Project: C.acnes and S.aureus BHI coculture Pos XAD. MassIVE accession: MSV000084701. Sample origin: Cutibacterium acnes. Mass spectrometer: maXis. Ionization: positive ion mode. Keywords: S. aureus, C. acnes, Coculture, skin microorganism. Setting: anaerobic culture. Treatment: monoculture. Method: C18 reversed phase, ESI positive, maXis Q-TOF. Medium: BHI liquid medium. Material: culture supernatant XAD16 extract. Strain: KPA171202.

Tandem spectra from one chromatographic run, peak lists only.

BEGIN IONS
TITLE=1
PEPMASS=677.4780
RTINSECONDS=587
677.482 100
675.374 2
674.338 3
544.177 2
438.169 3
398.159 3
391.144 3
389.186 2
360.204 3
331.095 2
292.079 2
281.124 3
269.125 2
250.107 2
226.116 2
211.146 2
120.080 2
118.086 2
END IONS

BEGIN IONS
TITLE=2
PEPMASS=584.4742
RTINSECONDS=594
558.016 28
466.193 24
423.137 21
379.104 20
372.232 31
371.220 28
344.164 22
327.202 20
317.114 19
304.115 22
239.135 19
229.156 35
215.110 21
193.155 20
177.113 90
160.076 21
133.086 100
120.085 20
END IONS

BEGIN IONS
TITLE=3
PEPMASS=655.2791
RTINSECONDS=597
655.277 100
653.279 4
653.234 4
596.252 4
454.187 3
410.218 5
357.219 5
343.177 4
325.168 3
311.214 4
299.294 5
281.114 4
265.004 3
264.115 3
245.108 6
244.126 9
163.107 3
147.075 5
END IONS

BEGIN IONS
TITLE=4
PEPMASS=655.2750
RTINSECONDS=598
655.276 100
597.266 4
430.124 5
403.141 4
384.145 4
372.132 4
313.097 4
300.316 4
284.106 4
275.074 4
244.125 18
235.168 4
199.051 4
194.107 4
186.065 3
170.057 6
164.927 3
147.074 7
END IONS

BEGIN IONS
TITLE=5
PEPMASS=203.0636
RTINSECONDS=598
203.061 100
201.115 5
188.042 14
186.125 4
164.035 6
163.093 5
163.035 12
159.088 6
158.091 4
157.078 5
148.086 6
145.070 9
122.073 5
121.070 4
117.076 5
95.056 4
END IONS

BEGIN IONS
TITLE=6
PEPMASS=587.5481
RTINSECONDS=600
587.547 100
531.182 3
437.188 4
425.131 3
424.112 4
369.126 4
345.154 3
340.095 4
291.081 3
253.130 3
235.092 3
229.116 4
228.059 4
188.031 4
164.929 4
134.064 3
130.053 4
113.094 3
END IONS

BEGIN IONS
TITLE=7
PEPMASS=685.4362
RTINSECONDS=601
685.434 100
683.300 2
682.223 2
609.402 2
497.275 2
496.266 2
411.236 2
409.239 2
403.142 2
378.211 2
331.064 2
305.114 2
298.109 3
267.101 2
257.128 2
251.153 2
124.042 2
120.081 2
END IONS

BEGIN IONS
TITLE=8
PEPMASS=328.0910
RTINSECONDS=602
328.096 6
326.073 5
298.127 7
263.080 5
244.125 6
228.105 15
214.071 8
213.066 43
208.106 4
195.055 9
186.073 16
185.069 100
171.085 5
167.065 15
133.973 5
124.082 6
112.041 4
97.056 4
END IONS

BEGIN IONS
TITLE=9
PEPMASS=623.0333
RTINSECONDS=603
623.032 100
558.016 37
541.009 10
540.006 98
478.986 5
477.990 37
475.993 20
457.984 6
455.985 21
415.972 17
413.979 12
395.963 6
393.971 21
373.962 5
353.956 5
351.956 6
333.949 5
331.951 10
END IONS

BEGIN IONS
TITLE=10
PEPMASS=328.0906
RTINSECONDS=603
287.106 4
285.079 5
280.076 4
259.120 6
239.071 5
238.112 7
228.116 12
214.076 4
213.062 39
195.056 10
186.072 9
185.071 100
183.093 5
152.078 4
146.056 4
143.045 5
103.055 4
97.096 5
END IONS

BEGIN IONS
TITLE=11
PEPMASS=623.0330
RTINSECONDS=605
623.033 90
559.020 6
558.018 28
541.014 10
540.005 100
477.990 43
475.994 28
457.985 10
455.985 20
415.971 13
413.974 14
395.967 9
393.969 29
353.956 8
352.946 6
351.958 5
331.953 10
289.944 5
END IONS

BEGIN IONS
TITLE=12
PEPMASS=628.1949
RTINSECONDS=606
373.079 16
371.100 21
359.025 32
357.067 19
356.067 23
355.067 100
304.011 9
303.021 22
300.061 16
299.058 73
285.004 26
281.048 11
275.118 9
226.048 10
225.043 43
224.065 10
223.061 59
183.148 10
END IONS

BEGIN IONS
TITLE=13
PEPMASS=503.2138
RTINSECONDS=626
501.389 6
461.276 8
283.140 8
257.089 16
252.038 5
247.132 6
230.100 21
229.097 100
221.073 6
213.162 5
199.088 9
188.072 11
185.076 14
184.074 60
183.091 19
140.070 6
130.062 7
109.066 6
END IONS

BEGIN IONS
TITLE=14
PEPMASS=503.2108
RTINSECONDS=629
501.332 7
461.285 6
386.168 7
334.246 7
328.163 9
301.088 6
273.091 6
257.083 5
248.084 6
231.112 6
230.103 13
229.095 100
229.054 7
199.106 8
184.075 51
183.095 17
170.063 6
130.063 7
END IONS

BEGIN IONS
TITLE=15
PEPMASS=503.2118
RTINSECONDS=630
501.366 10
485.314 4
311.142 5
255.150 5
241.043 5
237.048 4
231.064 5
230.098 13
229.096 100
227.096 6
212.086 4
188.070 9
184.075 47
183.093 18
169.068 4
157.082 4
156.082 8
130.064 14
END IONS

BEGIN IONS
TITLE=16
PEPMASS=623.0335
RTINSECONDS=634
623.034 83
558.017 32
541.010 15
540.006 100
477.989 39
475.996 28
457.984 11
455.986 24
415.973 12
413.978 21
411.980 8
393.970 26
353.950 7
351.954 9
333.952 9
331.952 9
291.938 8
289.943 8
END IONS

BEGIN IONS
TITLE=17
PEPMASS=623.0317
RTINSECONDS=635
623.032 83
559.023 5
558.015 34
541.015 12
540.004 100
477.989 27
475.990 19
455.985 21
415.973 10
413.975 12
394.971 6
393.969 21
373.958 5
371.967 6
351.963 5
333.945 7
331.950 13
287.947 6
END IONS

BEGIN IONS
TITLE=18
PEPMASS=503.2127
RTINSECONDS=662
437.200 8
371.165 5
328.164 6
295.095 5
294.112 6
283.145 10
267.145 5
230.102 19
229.097 100
211.087 6
199.105 7
188.065 7
188.032 5
185.078 7
184.075 73
183.088 23
159.088 5
130.066 11
END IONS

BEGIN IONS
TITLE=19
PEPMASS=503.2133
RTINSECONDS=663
503.214 5
328.106 5
255.072 7
231.167 5
230.101 11
229.098 100
211.091 8
199.100 6
188.071 13
184.074 42
183.094 36
178.158 6
176.061 7
159.092 6
146.058 7
144.081 7
130.068 6
118.064 5
END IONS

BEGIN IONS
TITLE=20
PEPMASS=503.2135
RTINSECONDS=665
501.359 6
461.280 5
444.356 6
437.188 6
374.151 6
255.147 7
230.102 11
229.096 100
211.085 5
199.107 9
188.071 22
185.104 12
185.082 5
184.076 69
183.092 23
181.092 5
176.067 5
101.074 6
END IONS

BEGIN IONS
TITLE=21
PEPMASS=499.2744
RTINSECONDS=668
499.274 100
441.201 7
385.167 6
381.246 5
337.085 5
288.129 6
283.102 6
261.145 6
229.099 7
227.084 7
225.100 10
195.114 6
184.072 13
183.092 8
178.125 6
176.064 9
162.052 7
123.065 6
END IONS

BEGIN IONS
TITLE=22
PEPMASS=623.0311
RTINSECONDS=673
623.029 100
558.021 26
541.008 6
540.002 66
477.984 23
477.003 7
475.992 20
455.982 25
415.971 14
413.976 8
393.971 15
373.960 11
371.966 6
351.956 9
331.954 7
329.956 9
246.919 6
245.934 6
END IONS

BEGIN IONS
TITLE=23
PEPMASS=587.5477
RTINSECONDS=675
587.549 100
586.029 5
549.196 6
546.150 8
478.108 6
405.172 6
404.156 5
339.127 5
261.129 8
176.060 8
END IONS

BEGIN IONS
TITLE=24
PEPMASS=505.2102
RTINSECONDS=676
503.464 7
392.122 21
372.062 6
346.115 18
311.200 6
279.033 18
245.084 6
232.117 9
231.114 6
230.098 21
229.096 100
209.093 7
199.101 6
194.053 6
185.081 8
184.074 35
183.096 12
132.984 6
END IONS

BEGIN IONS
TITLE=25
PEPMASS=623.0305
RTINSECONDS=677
623.036 84
558.013 25
541.008 18
540.007 100
477.989 30
475.991 28
455.984 23
415.971 9
413.975 13
393.968 22
373.962 8
351.970 8
333.949 8
331.955 19
311.943 8
309.946 6
289.936 8
173.092 6
END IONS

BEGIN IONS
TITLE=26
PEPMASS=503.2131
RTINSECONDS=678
500.249 9
437.206 8
437.176 10
392.121 13
342.170 9
302.130 7
293.124 9
257.091 14
257.050 7
230.099 20
229.095 100
214.994 8
197.124 7
185.080 10
184.074 73
176.066 8
160.031 8
130.066 9
END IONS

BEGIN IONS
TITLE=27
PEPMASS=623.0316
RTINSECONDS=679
623.028 100
558.007 23
542.010 8
541.005 11
540.002 94
477.989 55
475.993 14
455.995 16
415.978 9
413.970 9
395.961 10
393.971 24
354.943 9
351.962 7
331.953 13
310.117 7
289.941 14
210.915 7
END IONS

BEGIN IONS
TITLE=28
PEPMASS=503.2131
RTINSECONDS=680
501.375 8
392.117 13
358.116 7
346.120 10
311.123 6
299.042 5
279.037 6
257.093 8
230.102 13
229.097 100
204.986 5
188.069 29
185.104 5
185.075 12
184.073 70
183.092 22
130.064 11
128.072 6
END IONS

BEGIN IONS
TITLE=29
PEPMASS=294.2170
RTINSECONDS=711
294.217 19
292.200 14
254.285 6
250.166 12
249.161 100
248.147 13
247.144 31
237.121 15
222.172 6
221.166 21
193.131 9
193.107 5
192.080 7
191.116 17
191.085 7
137.068 8
136.111 14
125.072 26
END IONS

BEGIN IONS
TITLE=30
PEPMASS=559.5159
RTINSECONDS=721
559.516 100
492.223 5
337.216 5
313.043 5
285.093 4
237.014 5
209.082 5
201.020 5
199.993 8
END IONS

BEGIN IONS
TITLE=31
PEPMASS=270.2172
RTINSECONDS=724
270.220 12
226.147 40
225.159 100
225.124 7
224.124 12
207.151 32
197.134 8
196.129 7
181.144 7
179.114 7
169.084 8
168.100 41
167.117 17
167.099 7
167.071 10
140.105 21
138.094 9
122.093 9
END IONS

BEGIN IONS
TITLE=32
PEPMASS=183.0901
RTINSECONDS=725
183.091 100
168.069 9
154.066 12
142.064 10
140.075 5
139.086 5
116.972 7
116.058 7
115.055 9
112.042 6
97.064 5
END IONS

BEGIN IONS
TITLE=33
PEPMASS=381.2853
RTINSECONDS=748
381.283 100
337.229 15
336.226 69
306.208 9
293.186 11
292.166 9
291.173 89
279.167 16
265.148 8
236.124 8
234.111 39
225.158 18
206.119 26
180.105 17
176.071 10
175.031 8
126.091 26
112.076 19
END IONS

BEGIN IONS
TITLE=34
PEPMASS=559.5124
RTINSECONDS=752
559.519 100
557.425 5
557.257 6
446.199 4
445.149 5
405.215 4
365.070 4
300.123 4
263.139 4
217.046 6
210.025 5
196.038 4
176.067 15
109.025 5
END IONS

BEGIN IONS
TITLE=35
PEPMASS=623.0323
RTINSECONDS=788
623.031 100
558.017 35
541.009 11
540.005 79
478.988 4
477.988 30
475.988 24
457.984 7
455.985 18
415.970 11
413.975 13
393.967 18
373.959 4
353.961 5
351.961 7
331.949 10
245.938 4
186.123 6
END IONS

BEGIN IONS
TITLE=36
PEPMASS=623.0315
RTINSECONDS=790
623.031 100
558.016 27
541.011 12
540.005 87
478.989 5
477.988 30
475.992 17
457.977 6
455.987 16
415.972 13
413.978 12
393.970 15
373.961 4
353.955 5
351.959 7
331.955 12
289.941 6
287.949 5
END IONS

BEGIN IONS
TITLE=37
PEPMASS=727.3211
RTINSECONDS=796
654.194 7
622.034 8
609.305 6
597.266 7
440.249 16
428.189 6
354.166 7
344.194 6
323.205 6
244.131 9
230.115 11
229.155 100
229.119 10
217.084 6
212.101 16
211.146 7
189.092 7
183.150 8
END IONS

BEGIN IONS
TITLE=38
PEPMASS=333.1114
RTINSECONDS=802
331.124 5
329.145 5
284.899 5
269.077 5
259.091 5
254.892 9
248.005 6
241.888 5
229.998 6
204.124 23
195.970 5
156.883 5
156.054 5
150.005 5
148.060 26
136.062 100
112.089 5
107.055 6
END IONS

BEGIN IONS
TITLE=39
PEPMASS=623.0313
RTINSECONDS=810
623.033 96
559.023 5
558.015 33
541.011 11
540.007 100
478.989 6
477.989 39
475.993 21
457.983 6
455.988 22
415.971 12
413.976 16
393.970 23
373.962 5
351.958 8
331.954 11
291.939 5
289.943 6
END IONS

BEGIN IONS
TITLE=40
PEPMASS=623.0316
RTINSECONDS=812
623.032 100
558.015 32
541.010 12
540.006 98
478.986 4
477.989 37
475.992 24
457.983 7
455.987 17
415.971 16
413.977 13
393.971 25
353.955 5
351.960 8
333.949 4
331.952 11
291.940 5
289.944 7
END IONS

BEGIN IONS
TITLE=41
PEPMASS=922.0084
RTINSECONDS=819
922.013 100
885.357 7
858.427 6
675.713 6
647.327 6
584.804 11
414.115 5
274.090 7
268.971 6
268.935 6
211.147 8
208.065 6
198.052 6
173.093 6
165.054 5
156.961 6
134.979 9
98.060 6
END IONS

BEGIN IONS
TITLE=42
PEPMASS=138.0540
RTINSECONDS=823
118.919 100
END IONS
